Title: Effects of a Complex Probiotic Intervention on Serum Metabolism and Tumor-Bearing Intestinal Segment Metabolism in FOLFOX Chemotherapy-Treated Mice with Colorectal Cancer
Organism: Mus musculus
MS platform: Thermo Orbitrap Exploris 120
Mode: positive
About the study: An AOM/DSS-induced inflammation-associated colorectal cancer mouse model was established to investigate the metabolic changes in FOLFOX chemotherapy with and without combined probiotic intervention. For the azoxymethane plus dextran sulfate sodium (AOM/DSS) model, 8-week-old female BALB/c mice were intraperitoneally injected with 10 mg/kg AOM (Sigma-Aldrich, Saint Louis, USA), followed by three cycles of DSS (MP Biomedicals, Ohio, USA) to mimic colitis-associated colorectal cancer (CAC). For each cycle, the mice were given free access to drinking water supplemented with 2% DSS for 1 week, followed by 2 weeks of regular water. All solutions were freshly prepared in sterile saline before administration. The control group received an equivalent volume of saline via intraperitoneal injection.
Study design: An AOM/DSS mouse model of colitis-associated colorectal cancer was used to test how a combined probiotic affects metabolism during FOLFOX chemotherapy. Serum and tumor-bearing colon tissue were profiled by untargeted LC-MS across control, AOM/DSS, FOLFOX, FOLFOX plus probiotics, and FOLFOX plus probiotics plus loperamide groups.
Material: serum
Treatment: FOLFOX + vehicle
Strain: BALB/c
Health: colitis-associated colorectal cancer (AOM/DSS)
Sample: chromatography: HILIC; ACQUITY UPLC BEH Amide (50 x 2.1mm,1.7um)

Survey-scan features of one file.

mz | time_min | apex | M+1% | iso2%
191.077 | 4.95 | 9.4e4 | - | -
189.151 | 4.95 | 9.3e4 | - | -
169.095 | 4.95 | 8.9e4 | - | -
190.157 | 4.95 | 8.6e4 | - | -
1038.772 | 4.95 | 5.9e4 | - | -
84.081 | 4.96 | 6.3e5 | 6 | -
144.102 | 4.96 | 1.7e5 | - | -
157.108 | 4.96 | 1.3e5 | - | -
72.081 | 4.97 | 3.4e5 | - | -
129.102 | 4.97 | 2.3e5 | - | -
1093.169 | 4.97 | 1.8e5 | - | -
876.341 | 4.97 | 1.0e5 | - | -
973.927 | 4.97 | 6.0e4 | - | -
148.110 | 4.97 | 5.6e4 | - | -
92.071 | 4.97 | 4.6e4 | - | -
130.086 | 4.98 | 2.2e6 | 6 | -
176.116 | 4.98 | 6.8e5 | 4 | -
152.071 | 4.98 | 1.6e5 | - | -
156.069 | 4.98 | 1.5e5 | - | -
108.044 | 5.00 | 4.8e4 | - | -
357.250 | 5.01 | 5.8e5 | 20 | -
208.156 | 5.01 | 1.8e5 | - | -
179.129 | 5.01 | 8.8e4 | - | -
174.973 | 5.01 | 6.3e4 | - | -
161.128 | 5.02 | 1.6e6 | 8 | -
159.113 | 5.02 | 5.1e4 | - | -
208.181 | 5.02 | 4.4e4 | - | -
151.062 | 5.03 | 1.0e5 | - | -
175.136 | 5.03 | 7.4e4 | - | -
391.961 | 5.03 | 6.9e4 | - | -
876.737 | 5.03 | 6.1e4 | - | -
147.121 | 5.03 | 4.7e4 | - | -
175.129 | 5.05 | 3.0e5 | - | -
369.250 | 5.06 | 1.4e5 | - | -
309.166 | 5.07 | 1.1e6 | 13 | 2
973.707 | 5.07 | 6.2e4 | - | -
291.155 | 5.07 | 5.5e4 | - | -
1096.168 | 5.07 | 4.7e4 | - | -
158.165 | 5.08 | 8.3e4 | - | -
1038.646 | 5.08 | 4.5e4 | - | -
175.143 | 5.10 | 1.4e6 | 11 | -
74.060 | 5.10 | 5.5e5 | - | -
151.626 | 5.10 | 3.3e5 | 18 | -
298.187 | 5.10 | 2.8e5 | 13 | -
109.076 | 5.10 | 1.4e5 | - | -
223.045 | 5.10 | 7.2e4 | - | -
124.039 | 5.10 | 6.2e4 | - | -
185.128 | 5.10 | 4.6e4 | - | -
89.107 | 5.10 | 4.4e4 | - | -
197.988 | 5.11 | 9.3e4 | - | -
156.070 | 5.12 | 1.4e5 | - | -
194.118 | 5.12 | 4.6e4 | - | -
228.090 | 5.13 | 9.5e4 | - | -
98.060 | 5.15 | 7.9e4 | - | -
263.175 | 5.16 | 5.7e4 | - | -
257.100 | 5.16 | 4.7e4 | - | -
316.188 | 5.17 | 5.4e4 | - | -
202.180 | 5.20 | 1.1e5 | - | -
301.141 | 5.20 | 1.1e5 | - | -
206.152 | 5.20 | 8.2e4 | 25 | -
246.243 | 5.20 | 7.1e4 | - | -
99.092 | 5.21 | 7.8e4 | - | -
218.211 | 5.21 | 4.7e4 | - | -
114.066 | 5.23 | 7.7e5 | - | -
84.064 | 5.23 | 6.5e4 | - | -
238.191 | 5.23 | 4.4e4 | - | -
97.076 | 5.24 | 6.6e5 | 6 | -
616.177 | 5.24 | 1.0e5 | 46 | -
230.248 | 5.24 | 5.4e4 | - | -
127.098 | 5.25 | 6.9e4 | - | -
317.115 | 5.25 | 5.6e4 | - | -
120.081 | 5.27 | 1.5e5 | - | -
191.154 | 5.27 | 6.8e4 | - | -
289.072 | 5.28 | 5.2e4 | - | -
106.065 | 5.29 | 5.5e4 | - | -
146.081 | 5.31 | 2.0e5 | - | -
250.178 | 5.32 | 1.1e5 | - | -
177.139 | 5.32 | 8.5e4 | - | -
165.139 | 5.32 | 6.7e4 | - | -
122.081 | 5.33 | 8.9e5 | 5 | -
175.111 | 5.33 | 6.5e4 | - | -
276.207 | 5.33 | 5.4e4 | - | -
382.877 | 5.35 | 4.4e4 | - | -
205.170 | 5.42 | 5.0e4 | - | -
130.159 | 5.43 | 4.3e5 | 9 | -
260.212 | 5.46 | 9.4e4 | - | -
246.197 | 5.46 | 8.4e4 | - | -
183.149 | 5.46 | 5.6e4 | - | -
250.988 | 5.53 | 1.1e5 | - | -
338.342 | 5.68 | 2.8e5 | - | -
339.346 | 5.72 | 7.0e4 | - | -
445.185 | 5.72 | 5.3e4 | - | -
647.460 | 5.75 | 1.7e5 | 42 | 11
74.097 | 5.98 | 2.0e6 | - | -
102.128 | 5.98 | 8.8e5 | - | -
